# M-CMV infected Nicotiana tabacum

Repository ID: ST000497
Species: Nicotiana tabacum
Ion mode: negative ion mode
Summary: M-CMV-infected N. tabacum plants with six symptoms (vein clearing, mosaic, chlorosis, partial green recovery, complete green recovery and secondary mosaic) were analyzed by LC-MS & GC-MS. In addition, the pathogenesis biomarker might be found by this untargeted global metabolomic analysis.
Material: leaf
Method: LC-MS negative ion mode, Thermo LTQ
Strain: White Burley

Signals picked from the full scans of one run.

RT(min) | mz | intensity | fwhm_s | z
5.07 | 729.4 | 1.1e3 | 10 | -
5.07 | 599.4 | 9.4e2 | 12 | -
5.07 | 280.3 | 3.7e3 | 2 | -
5.07 | 551.1 | 3.4e3 | 2 | -
5.07 | 553.1 | 1.4e3 | 5 | -
5.07 | 803.5 | 1.3e3 | 5 | -
5.07 | 677.6 | 1.2e3 | 8 | -
5.08 | 635.2 | 3.2e3 | 2 | 1
5.08 | 482.5 | 2.3e3 | 3 | -
5.08 | 418.7 | 1.8e3 | 2 | -
5.08 | 567.3 | 1.4e3 | 6 | -
5.08 | 715.5 | 1.2e3 | 14 | -
5.08 | 719.2 | 9.0e2 | 7 | -
5.08 | 176.2 | 8.9e2 | 29 | -
5.09 | 183.2 | 6.0e3 | 71 | -
5.09 | 699.2 | 3.7e3 | 4 | -
5.09 | 593.1 | 3.5e3 | 2 | 1
5.09 | 257.3 | 3.2e3 | 2 | -
5.09 | 672.6 | 1.7e3 | 6 | -
5.09 | 589.0 | 1.6e3 | 2 | -
5.09 | 531.2 | 1.3e3 | 6 | -
5.09 | 469.4 | 1.3e3 | 3 | -
5.09 | 548.6 | 1.1e3 | 10 | -
5.09 | 639.4 | 1.1e3 | 4 | -
5.09 | 564.6 | 1.1e3 | 3 | -
5.09 | 705.3 | 1.0e3 | 15 | -
5.09 | 259.2 | 9.9e2 | 17 | -
5.09 | 471.4 | 9.0e2 | 4 | -
5.10 | 397.1 | 6.2e3 | 4 | -
5.10 | 433.4 | 2.4e3 | 2 | -
5.10 | 689.4 | 2.3e3 | 3 | -
5.10 | 396.3 | 1.9e3 | 5 | -
5.10 | 737.3 | 9.3e2 | 11 | -
5.11 | 579.1 | 4.6e3 | 2 | -
5.11 | 791.5 | 4.4e3 | 4 | 1
5.11 | 335.2 | 4.4e3 | 7 | -
5.11 | 307.3 | 3.8e3 | 2 | -
5.11 | 626.6 | 1.9e3 | 5 | -
5.11 | 475.5 | 1.5e3 | 5 | -
5.11 | 546.4 | 1.4e3 | 14 | -
5.11 | 500.7 | 1.2e3 | 3 | -
5.11 | 709.4 | 1.1e3 | 12 | -
5.11 | 557.3 | 1.0e3 | 4 | -
5.11 | 230.1 | 8.9e2 | 24 | -
5.11 | 364.4 | 3.6e3 | 2 | -
5.11 | 757.7 | 1.1e3 | 5 | -
5.11 | 753.7 | 9.8e2 | 4 | -
5.11 | 470.6 | 9.4e2 | 5 | -
5.12 | 384.3 | 4.7e3 | 3 | -
5.12 | 750.9 | 1.2e3 | 4 | -
5.12 | 196.2 | 1.2e3 | 8 | -
5.12 | 586.7 | 1.1e3 | 4 | -
5.12 | 683.3 | 1.1e3 | 4 | -
5.12 | 479.4 | 1.0e3 | 5 | -
5.12 | 409.4 | 9.7e2 | 4 | -
5.12 | 390.4 | 9.3e2 | 2 | -
5.13 | 267.4 | 6.1e3 | 2 | -
5.13 | 114.0 | 4.0e3 | 149 | -
5.13 | 376.7 | 2.7e3 | 4 | -
5.13 | 587.4 | 1.8e3 | 4 | -
5.13 | 391.4 | 1.5e3 | 8 | -
5.13 | 502.4 | 1.2e3 | 9 | -
5.13 | 266.4 | 9.4e2 | 7 | -
5.13 | 562.6 | 9.3e2 | 2 | -
5.13 | 208.1 | 9.1e2 | 13 | -
5.13 | 237.2 | 1.8e3 | 3 | -
5.13 | 429.1 | 1.5e3 | 6 | -
5.13 | 680.7 | 1.2e3 | 7 | -
5.13 | 517.1 | 1.2e3 | 3 | -
5.14 | 621.2 | 6.1e3 | 2 | 1
5.14 | 619.2 | 4.6e3 | 2 | -
5.14 | 700.2 | 3.3e3 | 4 | 1
5.14 | 328.6 | 3.2e3 | 5 | -
5.14 | 463.1 | 2.8e3 | 2 | -
5.14 | 206.3 | 2.7e3 | 2 | -
5.14 | 698.5 | 2.5e3 | 5 | -
5.14 | 524.9 | 2.3e3 | 3 | -
5.14 | 480.6 | 2.1e3 | 3 | -
5.14 | 924.5 | 1.2e3 | 3 | -
5.14 | 456.4 | 1.2e3 | 5 | -
5.15 | 288.2 | 5.4e3 | 2 | -
5.15 | 611.5 | 3.4e3 | 4 | -
5.15 | 289.2 | 2.3e3 | 2 | -
5.15 | 624.5 | 2.3e3 | 3 | -
5.15 | 368.8 | 1.6e3 | 3 | -
5.15 | 407.3 | 8.9e2 | 3 | -
5.16 | 271.3 | 6.9e3 | 3 | 1
5.16 | 443.1 | 3.0e3 | 3 | -
5.16 | 378.2 | 2.1e3 | 5 | -
5.16 | 342.4 | 2.1e3 | 4 | -
5.16 | 609.3 | 1.8e3 | 2 | -
5.16 | 444.5 | 1.3e3 | 3 | -
5.16 | 306.5 | 1.2e3 | 3 | -
5.16 | 535.4 | 1.1e3 | 9 | -
5.16 | 876.5 | 1.0e3 | 4 | -
5.16 | 761.3 | 1.0e3 | 2 | -
5.16 | 520.4 | 1.0e3 | 3 | -
5.17 | 249.2 | 3.7e3 | 2 | -
5.17 | 627.5 | 2.9e3 | 5 | -
5.17 | 550.9 | 2.6e3 | 4 | -
5.17 | 372.3 | 2.0e3 | 7 | -
5.17 | 421.2 | 1.2e3 | 4 | -
5.17 | 601.3 | 1.0e3 | 4 | -
5.17 | 721.2 | 1.0e3 | 4 | -
5.17 | 762.3 | 8.9e2 | 5 | -
5.17 | 390.5 | 8.8e2 | 5 | -
5.18 | 111.2 | 3.9e3 | 5 | -
5.18 | 813.5 | 1.2e3 | 5 | -
5.18 | 544.6 | 9.2e2 | 8 | -
5.18 | 318.6 | 5.7e3 | 33 | -
5.18 | 364.4 | 3.7e3 | 3 | -
5.18 | 314.4 | 3.7e3 | 4 | -
5.18 | 363.2 | 2.5e3 | 7 | -
5.18 | 942.5 | 1.4e3 | 7 | -
5.18 | 362.5 | 1.3e3 | 9 | -
5.18 | 837.2 | 1.2e3 | 8 | -
5.18 | 610.6 | 1.1e3 | 5 | -
5.18 | 486.5 | 9.7e2 | 3 | -
5.18 | 799.6 | 9.2e2 | 3 | -
5.19 | 354.8 | 4.1e3 | 2 | -
5.19 | 356.9 | 3.7e3 | 5 | -
5.19 | 613.4 | 3.6e3 | 2 | -
5.19 | 268.4 | 2.1e3 | 3 | -
5.19 | 499.3 | 1.3e3 | 3 | -
5.20 | 396.6 | 6.5e3 | 3 | -
5.20 | 264.4 | 5.7e3 | 3 | -
5.20 | 144.3 | 4.5e3 | 13 | -
5.20 | 397.5 | 3.7e3 | 3 | -
5.20 | 698.0 | 2.3e3 | 4 | -
5.20 | 265.3 | 2.3e3 | 3 | -
5.20 | 663.2 | 1.7e3 | 3 | -
5.20 | 460.5 | 1.7e3 | 4 | -
5.20 | 673.3 | 1.7e3 | 3 | -
5.20 | 689.6 | 1.3e3 | 10 | -
5.20 | 419.4 | 1.3e3 | 3 | -
5.20 | 709.1 | 1.1e3 | 3 | -
5.20 | 615.3 | 9.8e2 | 7 | -
5.20 | 728.3 | 9.8e2 | 5 | -
5.20 | 425.4 | 8.8e2 | 2 | -
5.21 | 818.7 | 5.7e3 | 13 | 1
5.21 | 317.3 | 4.8e3 | 3 | -
5.21 | 921.6 | 4.3e3 | 2 | 1
5.21 | 382.5 | 4.0e3 | 4 | -
5.21 | 671.4 | 2.8e3 | 3 | -
5.21 | 290.3 | 2.5e3 | 3 | -
5.21 | 474.5 | 2.5e3 | 3 | -
5.21 | 612.6 | 2.0e3 | 6 | -
5.21 | 920.9 | 1.7e3 | 4 | -
5.21 | 617.3 | 1.4e3 | 4 | -
5.21 | 898.9 | 1.4e3 | 4 | 1
5.21 | 654.8 | 1.3e3 | 4 | -
5.21 | 655.8 | 1.2e3 | 4 | -
5.21 | 838.3 | 1.0e3 | 4 | -
5.21 | 455.6 | 7.5e3 | 2 | -
5.21 | 691.4 | 7.5e3 | 3 | 1
5.21 | 193.2 | 7.5e3 | 2 | -
5.21 | 629.5 | 6.0e3 | 3 | 1
5.21 | 579.2 | 4.6e3 | 3 | -
5.21 | 395.4 | 4.3e3 | 3 | -
5.21 | 387.4 | 3.9e3 | 2 | -
5.21 | 489.5 | 2.2e3 | 7 | -
5.21 | 797.6 | 2.0e3 | 2 | -
5.21 | 453.5 | 1.6e3 | 3 | -
5.21 | 581.3 | 1.5e3 | 7 | -
5.21 | 707.5 | 1.3e3 | 9 | -
5.21 | 416.3 | 1.2e3 | 13 | -
5.21 | 645.0 | 1.2e3 | 5 | -
5.21 | 747.4 | 1.1e3 | 5 | -
5.21 | 683.5 | 1.1e3 | 4 | -
5.21 | 504.4 | 1.0e3 | 7 | -
5.21 | 555.4 | 9.7e2 | 4 | -
5.22 | 649.0 | 4.9e3 | 2 | 1
5.22 | 451.4 | 4.5e3 | 2 | -
5.22 | 402.2 | 1.4e3 | 10 | -
5.22 | 491.4 | 8.9e2 | 2 | -
5.23 | 341.4 | 3.6e3 | 3 | -
5.23 | 464.5 | 3.4e3 | 2 | -
5.23 | 369.3 | 3.0e3 | 3 | -
5.23 | 392.5 | 2.7e3 | 5 | -
5.23 | 232.2 | 1.3e3 | 12 | -
5.23 | 755.5 | 1.1e3 | 12 | -
5.24 | 596.4 | 3.8e3 | 1 | -
5.24 | 651.6 | 3.4e3 | 5 | -
5.24 | 223.2 | 3.0e3 | 18 | -
5.24 | 509.3 | 2.6e3 | 2 | -
5.24 | 721.5 | 1.1e3 | 5 | -
5.24 | 477.6 | 9.1e2 | 4 | -
5.25 | 657.3 | 2.4e3 | 2 | -
5.25 | 726.6 | 1.8e3 | 6 | -
5.25 | 699.3 | 7.0e3 | 2 | 1
5.25 | 666.5 | 1.5e3 | 3 | -
5.25 | 85.1 | 1.4e3 | 44 | -
5.25 | 374.4 | 1.3e3 | 4 | -
5.25 | 388.5 | 1.2e3 | 7 | -
5.25 | 779.0 | 1.1e3 | 3 | -
5.26 | 529.2 | 2.7e3 | 2 | -
5.26 | 310.4 | 1.5e3 | 5 | -
5.26 | 210.2 | 1.3e3 | 23 | -
5.26 | 427.3 | 1.1e3 | 13 | -
5.27 | 338.4 | 6.0e3 | 2 | -
